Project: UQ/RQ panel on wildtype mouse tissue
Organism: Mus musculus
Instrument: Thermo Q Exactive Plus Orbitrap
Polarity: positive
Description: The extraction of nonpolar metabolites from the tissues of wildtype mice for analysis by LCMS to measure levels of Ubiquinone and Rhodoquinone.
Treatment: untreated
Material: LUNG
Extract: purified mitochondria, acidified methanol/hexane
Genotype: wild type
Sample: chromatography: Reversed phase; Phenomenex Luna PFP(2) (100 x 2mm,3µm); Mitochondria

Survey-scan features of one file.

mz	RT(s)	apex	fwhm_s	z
846.624	156	1.9e4	2	-
804.561	156	2.8e4	2	-
767.549	156	1.6e4	14	-
816.713	157	2.7e4	16	-
704.517	157	2.4e4	8	-
812.520	157	4.4e4	66	-
731.595	157	2.4e4	5	-
874.743	157	2.0e4	5	-
767.563	157	1.7e4	3	-
819.596	157	1.6e4	22	-
892.671	157	1.5e4	4	-
926.759	157	3.3e4	7	1
703.577	157	1.7e4	8	-
814.539	157	1.7e4	6	-
796.576	157	1.6e4	3	-
763.607	158	4.1e4	8	-
830.565	158	2.7e4	6	-
805.565	158	1.8e4	3	-
809.589	158	3.6e4	6	-
856.579	158	1.7e4	5	1
814.671	158	1.5e4	6	-
728.521	158	2.8e4	6	-
648.454	158	2.5e4	4	-
955.793	158	1.4e4	7	-
928.773	158	5.6e4	7	-
707.543	158	4.4e4	7	-
752.541	158	2.2e4	5	-
812.643	158	1.5e4	2	-
924.740	158	1.4e4	4	-
811.599	158	5.7e4	6	-
785.586	158	3.1e4	5	-
828.554	158	1.7e4	5	-
831.570	158	1.5e4	5	-
781.562	158	4.1e4	7	-
813.690	158	2.2e4	9	-
922.727	158	2.0e4	5	-
870.700	159	3.8e4	7	1
832.590	159	2.8e4	6	-
886.764	159	2.1e4	7	1
755.540	159	5.0e4	6	-
812.524	159	4.3e4	1	-
804.558	159	3.8e4	5	-
929.777	159	3.2e4	7	-
813.515	159	2.6e4	4	-
731.585	159	2.2e4	2	-
892.678	159	1.8e4	5	1
954.790	159	2.5e4	6	-
747.579	159	1.8e4	15	-
722.507	159	1.6e4	5	-
866.672	159	1.8e4	4	-
796.570	159	1.5e4	14	-
909.539	159	1.5e4	15	-
812.506	160	4.7e4	2	-
731.600	160	2.3e4	3	-
796.581	161	1.4e4	1	-
846.616	161	1.6e4	2	-
724.527	161	1.5e4	12	-
747.573	162	1.8e4	1	-
722.502	163	1.4e4	4	-
767.550	164	1.4e4	9	-
846.614	166	1.8e4	9	-
906.603	166	1.6e4	14	-
731.589	166	2.2e4	8	-
834.244	167	2.0e4	81	-
811.589	167	1.9e4	1	-
838.542	168	1.8e4	9	-
731.598	170	2.1e4	3	-
645.511	171	1.4e4	10	-
731.586	172	2.6e4	2	-
747.577	172	1.7e4	43	-
892.678	172	1.5e4	5	-
781.560	172	4.5e4	5	-
812.513	172	4.2e4	13	-
807.575	172	3.7e4	7	-
886.763	172	2.0e4	6	-
828.550	172	2.0e4	4	-
866.670	172	1.9e4	4	-
909.545	172	1.5e4	16	-
923.727	172	1.4e4	4	1
804.558	172	3.7e4	5	-
856.586	172	1.9e4	5	-
950.755	172	1.4e4	4	-
750.541	172	1.6e4	13	-
679.508	172	1.4e4	3	-
833.580	172	1.4e4	1	-
814.545	172	1.4e4	36	-
812.527	172	3.8e4	2	-
648.518	172	3.7e4	5	-
835.607	172	3.3e4	7	-
785.584	172	3.1e4	4	-
830.564	172	2.7e4	5	1
650.516	172	2.0e4	4	-
767.553	172	1.4e4	59	-
906.593	172	1.4e4	3	-
728.522	172	2.5e4	4	1
704.516	172	2.3e4	6	-
833.589	172	1.4e4	3	-
922.726	173	2.2e4	5	-
607.486	173	2.0e4	2	-
649.521	173	2.0e4	4	-
630.498	173	2.6e4	4	1
752.540	173	2.3e4	5	-
722.504	173	1.5e4	33	1
832.590	173	2.6e4	5	-
805.562	173	1.8e4	5	-
796.577	173	1.6e4	3	-
703.580	173	1.4e4	3	-
703.565	174	1.5e4	5	-
838.535	174	1.6e4	3	-
704.526	174	1.4e4	12	-
681.485	176	1.6e4	9	-
731.591	177	2.1e4	4	-
906.604	177	1.7e4	29	-
846.615	177	1.7e4	21	-
754.545	178	1.6e4	2	-
813.539	179	1.8e4	3	-
813.544	183	1.9e4	4	-
752.547	185	1.7e4	25	-
813.532	189	1.7e4	9	-
731.587	190	2.1e4	15	-
813.546	194	1.7e4	6	-
781.571	194	1.6e4	7	-
813.685	194	2.0e4	43	-
731.583	195	1.9e4	12	-
845.697	195	1.6e4	25	-
781.580	203	1.7e4	14	-
846.617	204	1.7e4	21	-
813.547	205	1.6e4	14	-
838.544	205	2.0e4	46	-
813.537	210	1.9e4	7	-
811.595	216	1.8e4	15	-
813.539	216	1.8e4	14	-
722.503	221	1.4e4	25	-
833.244	223	1.9e4	29	-
722.508	226	1.6e4	4	1
752.535	228	2.0e4	6	-
700.572	228	1.7e4	7	1
813.546	229	1.9e4	4	-
906.602	230	1.5e4	36	-
888.571	232	2.0e4	28	1
774.589	232	1.4e4	5	-
804.561	235	4.2e4	4	1
606.553	235	2.2e4	69	1
924.749	235	2.0e4	4	-
976.773	235	2.0e4	4	1
842.667	235	1.4e4	2	-
922.725	235	4.8e4	4	1
830.560	235	4.3e4	4	1
704.521	235	4.2e4	8	1
872.721	235	4.2e4	4	-
866.668	235	4.0e4	5	1
914.765	235	3.9e4	10	1
950.756	235	3.7e4	4	1
856.583	235	3.5e4	4	-
868.693	235	3.2e4	4	-
828.551	235	3.2e4	4	1
894.699	235	2.6e4	3	-
978.787	235	2.5e4	9	1
941.792	235	2.4e4	8	-
948.743	235	2.1e4	4	1
898.740	235	2.0e4	4	1
614.367	235	1.9e4	4	-
912.773	235	1.7e4	10	1
896.704	235	1.5e4	7	-
720.560	236	5.5e4	12	1
874.738	236	4.9e4	2	1
952.773	236	4.5e4	8	1
813.678	236	4.4e4	14	1
892.679	236	4.0e4	4	1
728.519	236	3.6e4	3	-
884.753	236	3.5e4	7	1
814.668	236	3.1e4	8	-
814.528	236	2.9e4	5	-
753.541	236	2.9e4	5	-
858.730	236	2.7e4	9	-
776.561	236	2.5e4	6	-
940.775	236	2.4e4	10	-
832.246	236	1.9e4	14	-
703.571	236	1.9e4	10	-
704.528	237	3.2e4	19	-
818.597	237	4.2e4	46	-
833.258	237	1.7e4	3	-
818.465	238	1.9e4	5	-
603.537	239	4.1e4	26	-
629.541	239	1.9e4	5	-
666.479	239	1.5e4	8	-
778.577	239	4.7e4	17	-
837.536	239	4.0e4	6	1
874.717	239	3.5e4	7	-
692.528	239	3.5e4	18	-
846.630	239	3.2e4	4	-
677.493	239	2.2e4	2	-
820.616	239	2.1e4	6	-
955.804	240	2.7e4	7	-
838.531	240	2.6e4	7	1
693.544	240	2.3e4	7	-
819.599	240	2.3e4	21	-
726.534	240	2.2e4	11	1
777.567	240	2.0e4	7	-
872.700	240	1.9e4	2	-
834.450	240	1.5e4	11	-
798.584	240	1.4e4	3	-
796.572	240	3.6e4	10	-
772.600	240	2.6e4	10	-
701.538	240	1.7e4	3	-
604.538	240	1.7e4	71	-
940.784	240	1.6e4	6	-
740.541	240	1.5e4	5	-
795.579	241	4.5e4	13	-
847.617	241	1.5e4	5	-
692.409	242	3.6e4	5	-
647.359	242	2.1e4	9	-
750.545	242	5.0e4	18	-
669.325	242	2.1e4	5	-
743.548	242	1.5e4	6	-
617.476	242	1.5e4	2	-
754.563	243	4.2e4	4	-
804.601	243	2.7e4	7	1
773.432	243	2.4e4	4	-
848.624	243	1.9e4	11	-
649.487	243	1.8e4	7	-
738.502	243	3.2e4	7	1
938.453	243	2.1e4	11	1
842.538	243	2.1e4	6	-
726.544	244	3.1e4	9	-
797.635	244	2.9e4	5	-
767.545	244	2.9e4	12	-
749.537	244	2.4e4	17	-
675.511	244	1.9e4	4	-
662.394	244	1.4e4	6	-
952.585	245	1.7e4	10	-
671.491	245	1.6e4	7	-
793.573	245	4.6e4	14	-
611.177	245	2.2e4	3	-
862.642	245	1.4e4	6	-
864.520	245	1.4e4	6	-
833.440	246	4.0e4	10	-
660.492	246	3.9e4	13	-
603.533	246	2.8e4	6	-
618.420	246	2.2e4	9	-
638.658	246	1.9e4	9	-
896.671	246	1.6e4	4	-
800.599	246	1.4e4	3	-
689.523	247	4.2e4	15	-
774.596	247	4.2e4	18	1
604.395	247	2.9e4	5	-
908.541	247	2.5e4	9	-
737.563	247	2.1e4	7	-
613.513	247	2.1e4	4	-
803.597	247	2.0e4	7	-
819.618	247	1.9e4	6	-
646.475	247	1.9e4	6	-
833.616	247	1.8e4	5	-
713.445	247	1.7e4	5	-
878.502	247	5.4e4	9	-
665.001	247	4.0e4	7	-
645.496	247	3.9e4	12	-
650.490	247	2.3e4	6	-
753.501	247	2.2e4	7	-
680.004	247	1.7e4	3	-
810.583	248	4.9e4	4	1
699.404	248	2.1e4	5	-
637.394	248	1.7e4	11	-
679.486	248	4.8e4	17	-
674.507	248	3.3e4	6	-
742.550	248	3.3e4	15	-
879.489	248	2.5e4	10	-
737.549	248	2.4e4	11	-
738.521	248	2.1e4	4	-
721.553	248	2.0e4	4	-
611.354	248	1.6e4	7	-
624.550	248	1.5e4	6	-
876.667	249	3.0e4	11	-
611.627	249	3.0e4	14	-
730.429	249	2.7e4	4	-
710.591	249	2.0e4	4	-
921.717	249	1.7e4	6	1
669.528	249	1.4e4	4	-
709.505	250	5.4e4	13	-
640.541	250	4.0e4	4	-
740.551	250	3.4e4	7	-
641.475	250	2.2e4	16	-
708.026	250	1.8e4	14	-
635.989	250	4.6e4	12	-
723.524	250	4.3e4	5	-
687.550	250	3.9e4	14	-
670.515	250	3.8e4	9	-
608.478	250	3.5e4	9	1
649.484	250	3.5e4	6	2
836.609	250	3.4e4	5	-
694.543	250	3.1e4	11	-
858.513	250	2.3e4	7	-
862.654	250	2.0e4	7	-
918.672	250	1.7e4	5	-
809.603	251	5.8e4	9	2
693.522	251	5.5e4	10	2
832.640	251	4.3e4	19	-
839.131	251	3.0e4	12	2
682.481	251	2.7e4	7	-
775.589	251	2.6e4	4	-
854.582	251	2.3e4	15	-
731.425	251	2.1e4	7	-
824.616	251	2.0e4	7	-
917.682	251	1.9e4	8	-
910.683	251	1.9e4	4	-
775.448	251	1.6e4	14	-
665.011	251	5.3e4	12	-
766.535	251	5.2e4	10	-
723.047	251	5.1e4	12	-
701.547	251	4.2e4	18	-
714.551	251	3.9e4	4	-
626.494	251	3.7e4	17	-
790.603	251	2.7e4	3	-
697.517	251	2.6e4	7	-
632.636	251	2.0e4	9	-
637.488	251	1.4e4	7	-
606.473	252	5.9e4	10	2
752.067	252	4.9e4	14	-
781.084	252	4.4e4	9	-
796.618	252	3.7e4	4	-
704.524	252	3.5e4	7	-
699.518	252	3.2e4	6	-
657.528	252	3.1e4	6	-
601.472	253	4.6e4	12	-
830.624	253	3.4e4	7	-
705.506	253	3.0e4	4	-
874.647	253	2.8e4	6	1
671.498	253	2.7e4	5	-
837.619	253	2.3e4	5	2
918.685	253	2.1e4	4	-
607.478	253	2.1e4	15	-
609.497	253	1.8e4	3	-
797.534	253	1.7e4	6	-
625.486	253	1.5e4	10	-
964.631	253	6.0e4	6	-
616.469	253	5.7e4	22	-
602.445	253	3.8e4	5	-
743.562	253	3.8e4	10	-
618.480	253	3.7e4	4	-
631.471	253	3.2e4	11	-
649.506	253	3.1e4	5	-
802.606	253	2.9e4	12	-
920.704	253	2.8e4	15	-
897.169	253	2.3e4	8	-
713.550	253	2.2e4	5	-
641.544	253	2.0e4	13	-
993.723	253	1.8e4	6	-
693.023	253	1.8e4	12	-
959.691	253	1.5e4	6	-
988.709	253	1.5e4	7	-
851.626	254	4.9e4	12	-
684.557	254	4.7e4	13	-
698.540	254	4.0e4	8	-
632.623	254	3.6e4	4	-
776.588	254	3.6e4	9	-
868.143	254	3.5e4	9	-
956.739	254	3.3e4	8	-
804.607	254	3.0e4	6	-
630.480	254	3.0e4	11	-
755.559	254	2.8e4	13	2
893.689	254	2.3e4	6	-
970.701	254	2.2e4	4	-
948.731	254	2.2e4	6	-
969.676	254	2.0e4	6	-
747.534	254	2.0e4	7	-
849.636	254	1.4e4	9	-
781.094	255	5.2e4	4	-
742.574	255	4.8e4	8	1
610.508	255	4.6e4	8	1
692.537	255	4.5e4	9	-
814.628	255	4.4e4	4	-
816.636	255	4.2e4	4	-
645.510	255	4.2e4	8	-
904.700	255	3.7e4	14	-
698.528	255	3.7e4	12	-
773.590	255	3.5e4	11	-
860.667	255	3.4e4	5	-
839.655	255	3.4e4	10	-
633.991	255	3.3e4	12	-
757.588	255	3.3e4	10	-
844.641	255	3.2e4	12	-
775.602	255	3.2e4	7	-
830.638	255	3.1e4	2	-
881.132	255	3.1e4	6	2
712.568	255	3.0e4	8	-
925.660	255	3.0e4	8	-
817.615	255	2.9e4	11	-
842.655	255	2.4e4	5	-
650.536	255	2.3e4	4	-
605.472	255	2.3e4	12	-
850.648	255	2.2e4	6	-
679.006	255	2.2e4	9	-
623.540	255	2.2e4	9	-
819.608	255	2.1e4	7	-
722.041	255	1.8e4	12	-
901.636	255	1.7e4	4	-
616.590	255	1.6e4	11	-
914.685	255	1.5e4	6	-
621.435	255	5.6e4	7	-
675.528	255	5.4e4	6	1
